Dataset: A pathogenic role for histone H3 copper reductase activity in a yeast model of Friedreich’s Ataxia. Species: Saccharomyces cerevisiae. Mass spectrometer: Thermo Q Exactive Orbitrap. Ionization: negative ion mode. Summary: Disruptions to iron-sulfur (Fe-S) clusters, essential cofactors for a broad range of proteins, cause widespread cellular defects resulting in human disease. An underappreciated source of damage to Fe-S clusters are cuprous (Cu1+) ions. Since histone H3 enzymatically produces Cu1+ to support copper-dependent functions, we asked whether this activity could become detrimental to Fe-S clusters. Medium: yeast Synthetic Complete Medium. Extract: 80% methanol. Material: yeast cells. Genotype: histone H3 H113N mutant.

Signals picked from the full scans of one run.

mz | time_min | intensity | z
481.1934 | 4.26 | 1.6e5 | -
422.0871 | 4.26 | 1.6e5 | -
164.0012 | 4.26 | 1.6e5 | -
728.1523 | 4.26 | 1.5e5 | -
155.0451 | 4.26 | 1.5e5 | -
190.0864 | 4.26 | 9.8e4 | -
148.0603 | 4.26 | 9.3e4 | -
408.1049 | 4.31 | 5.5e5 | -
111.0331 | 4.31 | 4.4e5 | -
474.1844 | 4.31 | 3.8e5 | -
200.0557 | 4.31 | 3.6e5 | -
89.0257 | 4.31 | 3.0e5 | -
355.0276 | 4.31 | 2.1e5 | -
436.1035 | 4.31 | 2.0e5 | -
390.1153 | 4.31 | 2.0e5 | -
358.1982 | 4.31 | 1.7e5 | -
449.1345 | 4.31 | 1.6e5 | -
409.0919 | 4.31 | 1.6e5 | -
444.1258 | 4.31 | 1.2e5 | -
372.2752 | 4.31 | 1.2e5 | -
453.1184 | 4.31 | 1.1e5 | -
571.1543 | 4.31 | 1.0e5 | -
91.0620 | 4.35 | 1.5e6 | -
372.1297 | 4.35 | 9.2e5 | 1
327.0234 | 4.35 | 8.4e5 | -
72.9918 | 4.35 | 7.1e5 | -
103.0388 | 4.35 | 6.5e5 | -
112.0391 | 4.35 | 5.2e5 | -
274.1407 | 4.35 | 5.2e5 | -
89.0322 | 4.35 | 5.1e5 | -
418.1474 | 4.35 | 3.3e5 | -
91.0466 | 4.35 | 3.3e5 | -
89.0152 | 4.35 | 2.8e5 | -
210.0878 | 4.35 | 1.9e5 | -
71.0189 | 4.35 | 1.6e5 | -
452.1310 | 4.35 | 1.5e5 | -
425.1203 | 4.35 | 1.3e5 | -
132.9951 | 4.35 | 1.2e5 | -
406.1350 | 4.35 | 1.2e5 | -
148.0062 | 4.40 | 5.1e5 | -
261.1089 | 4.40 | 4.6e5 | -
209.0482 | 4.40 | 4.6e5 | -
308.0733 | 4.40 | 4.0e5 | -
419.1787 | 4.40 | 3.4e5 | -
137.0821 | 4.40 | 3.2e5 | -
329.0204 | 4.40 | 2.7e5 | -
491.1631 | 4.40 | 2.5e5 | -
151.0056 | 4.40 | 2.1e5 | -
451.1207 | 4.40 | 2.0e5 | -
191.0724 | 4.40 | 2.0e5 | -
395.1667 | 4.40 | 1.9e5 | -
71.0055 | 4.40 | 1.9e5 | -
137.0443 | 4.40 | 1.7e5 | -
425.1777 | 4.40 | 1.3e5 | -
91.0505 | 4.45 | 1.0e6 | -
381.1160 | 4.45 | 8.3e5 | -
374.1565 | 4.45 | 7.1e5 | 1
130.1003 | 4.45 | 5.6e5 | -
357.2506 | 4.45 | 5.4e5 | -
120.0443 | 4.45 | 5.0e5 | -
91.0434 | 4.45 | 4.9e5 | -
135.0120 | 4.45 | 3.7e5 | -
380.1193 | 4.45 | 3.5e5 | -
91.0448 | 4.45 | 3.4e5 | -
281.0543 | 4.45 | 3.4e5 | -
89.0013 | 4.45 | 2.9e5 | -
89.0334 | 4.45 | 2.5e5 | -
135.0341 | 4.45 | 2.5e5 | -
135.0719 | 4.45 | 2.4e5 | -
461.1218 | 4.45 | 2.2e5 | -
134.9885 | 4.45 | 2.1e5 | -
374.1453 | 4.45 | 2.0e5 | -
208.0609 | 4.45 | 1.8e5 | -
459.1060 | 4.45 | 1.6e5 | -
203.0303 | 4.45 | 1.4e5 | -
283.0514 | 4.45 | 1.4e5 | -
254.1273 | 4.45 | 1.1e5 | -
346.1187 | 4.50 | 1.1e6 | -
406.1468 | 4.50 | 9.7e5 | 1
130.1059 | 4.50 | 9.4e5 | -
130.1251 | 4.50 | 7.7e5 | -
117.0352 | 4.50 | 7.4e5 | -
451.1467 | 4.50 | 7.3e5 | -
130.0649 | 4.50 | 7.3e5 | -
222.1340 | 4.50 | 6.4e5 | -
398.0759 | 4.50 | 6.0e5 | -
136.0272 | 4.50 | 5.3e5 | -
130.0454 | 4.50 | 4.9e5 | -
75.0075 | 4.50 | 4.8e5 | -
293.0517 | 4.50 | 4.6e5 | -
372.0932 | 4.50 | 4.2e5 | -
131.0923 | 4.50 | 4.2e5 | -
229.0826 | 4.50 | 3.5e5 | -
130.0782 | 4.50 | 3.3e5 | -
146.0811 | 4.50 | 2.8e5 | -
157.0120 | 4.50 | 2.7e5 | -
181.0497 | 4.50 | 2.5e5 | -
160.0520 | 4.50 | 2.1e5 | -
463.1477 | 4.50 | 1.9e5 | -
300.1561 | 4.50 | 1.8e5 | -
453.1626 | 4.50 | 1.7e5 | -
192.0129 | 4.50 | 1.6e5 | -
202.1077 | 4.50 | 1.3e5 | -
132.0290 | 4.50 | 1.3e5 | -
261.0549 | 4.50 | 1.1e5 | -
338.1455 | 4.54 | 1.3e6 | 1
193.0709 | 4.54 | 1.3e6 | -
201.0873 | 4.54 | 1.2e6 | -
130.0671 | 4.54 | 1.2e6 | 1
343.0890 | 4.54 | 1.0e6 | -
130.0901 | 4.54 | 9.3e5 | -
292.1401 | 4.54 | 8.2e5 | -
266.1258 | 4.54 | 7.3e5 | -
82.9529 | 4.54 | 7.2e5 | -
440.1421 | 4.54 | 4.6e5 | -
139.0058 | 4.54 | 4.0e5 | -
135.0466 | 4.54 | 3.8e5 | -
331.1620 | 4.54 | 3.8e5 | -
293.0279 | 4.54 | 3.3e5 | -
291.0124 | 4.54 | 3.1e5 | -
220.0280 | 4.54 | 3.1e5 | -
206.0486 | 4.54 | 2.9e5 | -
382.1352 | 4.54 | 2.8e5 | -
400.0915 | 4.54 | 2.8e5 | -
415.1097 | 4.54 | 2.8e5 | -
226.0828 | 4.54 | 2.6e5 | -
84.9499 | 4.54 | 2.3e5 | -
309.1316 | 4.54 | 2.3e5 | -
116.9273 | 4.54 | 2.2e5 | -
318.0817 | 4.54 | 2.0e5 | -
116.0388 | 4.54 | 1.9e5 | -
374.1089 | 4.54 | 1.7e5 | -
343.0538 | 4.54 | 1.7e5 | -
345.1047 | 4.54 | 1.7e5 | -
326.1090 | 4.54 | 1.6e5 | -
381.2027 | 4.54 | 1.5e5 | -
162.0220 | 4.54 | 1.5e5 | -
463.2046 | 4.54 | 1.3e5 | -
399.1881 | 4.54 | 1.2e5 | -
377.1563 | 4.54 | 9.8e4 | -
95.0125 | 4.54 | 9.6e4 | -
113.0232 | 4.59 | 1.6e6 | 1
207.0503 | 4.59 | 1.6e6 | 1
270.0466 | 4.59 | 1.2e6 | 1
230.1141 | 4.59 | 1.1e6 | 1
142.0498 | 4.59 | 9.7e5 | -
272.0623 | 4.59 | 7.2e5 | -
179.0552 | 4.59 | 7.1e5 | -
343.1157 | 4.59 | 6.8e5 | -
296.0998 | 4.59 | 6.8e5 | 1
327.0848 | 4.59 | 6.6e5 | -
143.0338 | 4.59 | 6.4e5 | -
340.1609 | 4.59 | 6.1e5 | -
230.1029 | 4.59 | 5.9e5 | -
308.1614 | 4.59 | 5.5e5 | 1
130.0963 | 4.59 | 4.4e5 | -
304.1512 | 4.59 | 4.2e5 | -
250.0566 | 4.59 | 4.0e5 | -
352.1303 | 4.59 | 3.7e5 | -
276.1021 | 4.59 | 3.0e5 | -
189.0567 | 4.59 | 2.9e5 | -
189.0397 | 4.59 | 2.6e5 | -
430.1022 | 4.59 | 2.6e5 | -
381.1889 | 4.59 | 2.0e5 | -
288.1198 | 4.59 | 2.0e5 | -
365.0973 | 4.59 | 1.9e5 | -
352.0884 | 4.59 | 1.8e5 | -
355.1158 | 4.59 | 1.5e5 | -
293.0095 | 4.59 | 1.4e5 | -
252.0722 | 4.59 | 1.4e5 | -
298.1407 | 4.59 | 1.3e5 | -
312.1564 | 4.59 | 1.2e5 | -
158.0812 | 4.64 | 1.6e6 | 1
245.0430 | 4.64 | 1.5e6 | -
415.1357 | 4.64 | 1.5e6 | 1
161.0445 | 4.64 | 1.3e6 | -
256.0936 | 4.64 | 1.2e6 | 1
225.0987 | 4.64 | 1.2e6 | -
381.1513 | 4.64 | 1.1e6 | 1
411.1619 | 4.64 | 1.1e6 | 1
74.0235 | 4.64 | 8.3e5 | -
130.0799 | 4.64 | 8.3e5 | -
131.0833 | 4.64 | 7.9e5 | -
247.0400 | 4.64 | 6.1e5 | -
413.1778 | 4.64 | 5.6e5 | -
160.0374 | 4.64 | 4.7e5 | -
383.1670 | 4.64 | 4.6e5 | -
417.1511 | 4.64 | 4.4e5 | -
178.0171 | 4.64 | 4.1e5 | -
119.0338 | 4.64 | 4.0e5 | -
146.0600 | 4.64 | 2.3e5 | -
99.0075 | 4.64 | 2.3e5 | -
85.0282 | 4.64 | 2.2e5 | -
151.0600 | 4.64 | 1.9e5 | -
301.1515 | 4.64 | 1.9e5 | -
110.0711 | 4.64 | 1.7e5 | -
288.1564 | 4.64 | 1.6e5 | -
192.0692 | 4.64 | 1.5e5 | -
516.2194 | 4.64 | 1.5e5 | -
249.0548 | 4.64 | 1.3e5 | -
199.0716 | 4.64 | 1.2e5 | -
246.0980 | 4.64 | 1.1e5 | -
425.1105 | 4.68 | 1.2e6 | 1
351.1101 | 4.68 | 8.0e5 | -
353.1255 | 4.68 | 6.5e5 | -
154.0610 | 4.68 | 6.4e5 | -
427.1251 | 4.68 | 5.8e5 | 1
264.0738 | 4.68 | 5.3e5 | -
267.1098 | 4.68 | 4.1e5 | -
424.1141 | 4.68 | 4.1e5 | -
317.1251 | 4.68 | 2.6e5 | -
393.1523 | 4.68 | 2.4e5 | -
156.0291 | 4.68 | 2.3e5 | -
215.0819 | 4.68 | 2.1e5 | -
366.1037 | 4.68 | 2.1e5 | -
426.1296 | 4.68 | 2.1e5 | -
350.1137 | 4.68 | 2.0e5 | -
197.0691 | 4.68 | 1.8e5 | -
261.1819 | 4.68 | 1.7e5 | -
371.1492 | 4.68 | 1.6e5 | -
374.1203 | 4.68 | 1.5e5 | -
452.1882 | 4.68 | 1.4e5 | -
141.0182 | 4.68 | 1.4e5 | -
432.1179 | 4.68 | 1.3e5 | -
215.0556 | 4.68 | 1.1e5 | -
238.1276 | 4.68 | 1.0e5 | -
165.0773 | 4.68 | 9.3e4 | -
130.0820 | 4.73 | 1.6e6 | -
128.0497 | 4.73 | 1.4e6 | -
130.1244 | 4.73 | 9.0e5 | -
128.0289 | 4.73 | 8.5e5 | -
130.0927 | 4.73 | 6.8e5 | -
163.0601 | 4.73 | 5.6e5 | -
130.0941 | 4.73 | 4.2e5 | -
158.0449 | 4.73 | 4.0e5 | -
144.0444 | 4.73 | 3.9e5 | -
367.1051 | 4.73 | 3.9e5 | -
248.0773 | 4.73 | 3.7e5 | -
128.0277 | 4.73 | 2.8e5 | -
117.0546 | 4.73 | 2.5e5 | -
339.1227 | 4.73 | 2.0e5 | -
419.1603 | 4.73 | 1.9e5 | -
265.0941 | 4.73 | 1.5e5 | -
178.0712 | 4.73 | 1.3e5 | -
196.1021 | 4.73 | 1.1e5 | -
286.1408 | 4.73 | 1.0e5 | -
245.0927 | 4.73 | 9.6e4 | -
291.1561 | 4.73 | 9.3e4 | -
325.1512 | 4.73 | 9.0e4 | -
268.1302 | 4.73 | 8.7e4 | -
357.0889 | 4.77 | 1.2e6 | -
372.1047 | 4.77 | 1.1e6 | 1
128.0725 | 4.77 | 7.0e5 | -
170.9959 | 4.77 | 6.6e5 | -
128.0147 | 4.77 | 6.6e5 | -
127.9952 | 4.77 | 5.4e5 | -
128.0545 | 4.77 | 5.3e5 | -
160.0833 | 4.77 | 5.0e5 | -
292.1666 | 4.77 | 4.7e5 | -
160.0534 | 4.77 | 4.3e5 | -
321.1301 | 4.77 | 3.8e5 | -
152.0011 | 4.77 | 3.3e5 | -
199.0369 | 4.77 | 3.1e5 | -
362.1389 | 4.77 | 2.9e5 | -
278.1243 | 4.77 | 2.8e5 | -
303.0390 | 4.77 | 2.1e5 | -
160.0331 | 4.77 | 2.0e5 | -
344.1824 | 4.77 | 2.0e5 | -
161.0576 | 4.77 | 1.8e5 | -
191.0488 | 4.77 | 1.6e5 | -
124.0392 | 4.77 | 1.2e5 | -
393.1880 | 4.77 | 1.2e5 | -
115.9195 | 4.77 | 9.2e4 | -
258.1093 | 4.77 | 7.2e4 | -
287.0884 | 4.77 | 7.1e4 | -
130.0709 | 4.82 | 1.5e6 | -
217.0823 | 4.82 | 1.2e6 | 1
94.9794 | 4.82 | 1.0e6 | -
289.1040 | 4.82 | 6.1e5 | -
130.0762 | 4.82 | 4.6e5 | -
129.0313 | 4.82 | 4.6e5 | -
230.0666 | 4.82 | 4.4e5 | -
475.1314 | 4.82 | 3.8e5 | -
397.1461 | 4.82 | 3.2e5 | -
354.1040 | 4.82 | 2.5e5 | -
307.0849 | 4.82 | 2.3e5 | -
303.1199 | 4.82 | 2.1e5 | -
351.0866 | 4.82 | 2.0e5 | -
278.0882 | 4.82 | 2.0e5 | -
160.1130 | 4.82 | 1.9e5 | -
188.0556 | 4.82 | 1.9e5 | -
160.0695 | 4.82 | 1.8e5 | -
163.0239 | 4.82 | 1.7e5 | -
346.1253 | 4.82 | 1.6e5 | -
471.1840 | 4.82 | 1.6e5 | -
227.9601 | 4.82 | 1.4e5 | -
160.0476 | 4.82 | 1.4e5 | -
234.0980 | 4.82 | 1.3e5 | -
160.0749 | 4.82 | 8.3e4 | -
395.1305 | 4.87 | 1.2e6 | -
128.0510 | 4.87 | 1.0e6 | -
258.1822 | 4.87 | 7.5e5 | -
127.9967 | 4.87 | 6.4e5 | -
160.0391 | 4.87 | 4.4e5 | -
664.1970 | 4.87 | 4.3e5 | 1
160.0543 | 4.87 | 3.7e5 | -
140.0705 | 4.87 | 3.2e5 | -
160.0080 | 4.87 | 2.5e5 | -
160.1151 | 4.87 | 2.5e5 | -
310.1142 | 4.87 | 1.9e5 | -
187.0613 | 4.87 | 1.9e5 | -
187.1017 | 4.87 | 1.7e5 | -
82.0285 | 4.87 | 1.2e5 | -
210.0878 | 4.87 | 1.1e5 | -
98.9656 | 4.87 | 1.1e5 | -
244.0496 | 4.87 | 1.0e5 | -
185.1111 | 4.87 | 9.1e4 | -
243.0872 | 4.87 | 8.2e4 | -
130.1012 | 4.91 | 9.5e5 | -
128.0172 | 4.91 | 8.7e5 | -
356.1019 | 4.91 | 5.1e5 | -
431.1419 | 4.91 | 3.9e5 | -
316.1148 | 4.91 | 3.3e5 | -
187.0428 | 4.91 | 2.8e5 | -
160.0662 | 4.91 | 2.6e5 | -
384.1518 | 4.91 | 2.0e5 | -
187.1392 | 4.91 | 1.7e5 | -
490.1248 | 4.91 | 1.7e5 | -
410.1237 | 4.91 | 1.6e5 | -
160.0889 | 4.91 | 1.3e5 | -
310.1293 | 4.91 | 7.2e4 | -
375.1520 | 4.96 | 7.7e5 | 1
283.1043 | 4.96 | 6.7e5 | 1
267.1889 | 4.96 | 5.9e5 | -
478.1610 | 4.96 | 5.8e5 | 1
267.0541 | 4.96 | 5.7e5 | -
348.1410 | 4.96 | 5.4e5 | -
267.0151 | 4.96 | 5.2e5 | -
130.0498 | 4.96 | 4.4e5 | -
188.0687 | 4.96 | 3.2e5 | -
125.0708 | 4.96 | 2.5e5 | -
267.0499 | 4.96 | 2.4e5 | -
365.1197 | 4.96 | 2.2e5 | -
205.0646 | 4.96 | 2.0e5 | -
351.0556 | 4.96 | 1.7e5 | -
369.0971 | 4.96 | 1.4e5 | -
335.1457 | 4.96 | 1.4e5 | -
143.0815 | 4.96 | 1.3e5 | -
340.1249 | 4.96 | 1.2e5 | -
253.2169 | 4.96 | 7.5e4 | -
266.0895 | 5.01 | 1.4e6 | -
295.0683 | 5.01 | 6.8e5 | 1
191.0189 | 5.01 | 6.3e5 | -
303.0502 | 5.01 | 3.8e5 | -
176.0377 | 5.01 | 3.3e5 | -
160.0817 | 5.01 | 3.0e5 | -
169.0610 | 5.01 | 3.0e5 | -
723.2347 | 5.01 | 2.9e5 | 1
187.0631 | 5.01 | 2.5e5 | -
534.1697 | 5.01 | 2.0e5 | -
187.0032 | 5.01 | 2.0e5 | -
696.2231 | 5.01 | 1.4e5 | -
108.0184 | 5.01 | 1.3e5 | -
135.0247 | 5.01 | 1.2e5 | -
485.1636 | 5.01 | 1.1e5 | -
124.0505 | 5.01 | 1.1e5 | -
173.0447 | 5.01 | 1.1e5 | -
186.0763 | 5.01 | 7.3e4 | -
282.1045 | 5.01 | 7.1e4 | -
267.0883 | 5.05 | 1.3e6 | -
267.0229 | 5.05 | 1.2e6 | 1
476.1090 | 5.05 | 7.2e5 | 1
282.1112 | 5.05 | 7.1e5 | -
267.0925 | 5.05 | 5.5e5 | -
325.1336 | 5.05 | 5.1e5 | -
148.0218 | 5.05 | 4.9e5 | -
159.0288 | 5.05 | 4.9e5 | -
165.0217 | 5.05 | 3.8e5 | -
184.0606 | 5.05 | 3.7e5 | -
267.0969 | 5.05 | 2.8e5 | -
289.0555 | 5.05 | 2.7e5 | -
309.1122 | 5.05 | 2.2e5 | -
557.1358 | 5.05 | 1.9e5 | -
412.1111 | 5.05 | 1.7e5 | -
305.0466 | 5.05 | 1.7e5 | -
334.1253 | 5.05 | 1.3e5 | -
134.0215 | 5.05 | 1.2e5 | -
223.0819 | 5.05 | 1.2e5 | -
365.0498 | 5.05 | 1.1e5 | -
376.1181 | 5.05 | 1.1e5 | -
305.0988 | 5.05 | 9.8e4 | -
825.2180 | 5.05 | 8.7e4 | -
414.1267 | 5.10 | 7.4e5 | 1
397.1195 | 5.10 | 6.7e5 | 1
267.1343 | 5.10 | 5.5e5 | -
267.0452 | 5.10 | 3.4e5 | -
251.0969 | 5.10 | 2.9e5 | -
267.1055 | 5.10 | 2.6e5 | -
128.0207 | 5.10 | 2.5e5 | -
266.9532 | 5.10 | 2.4e5 | -
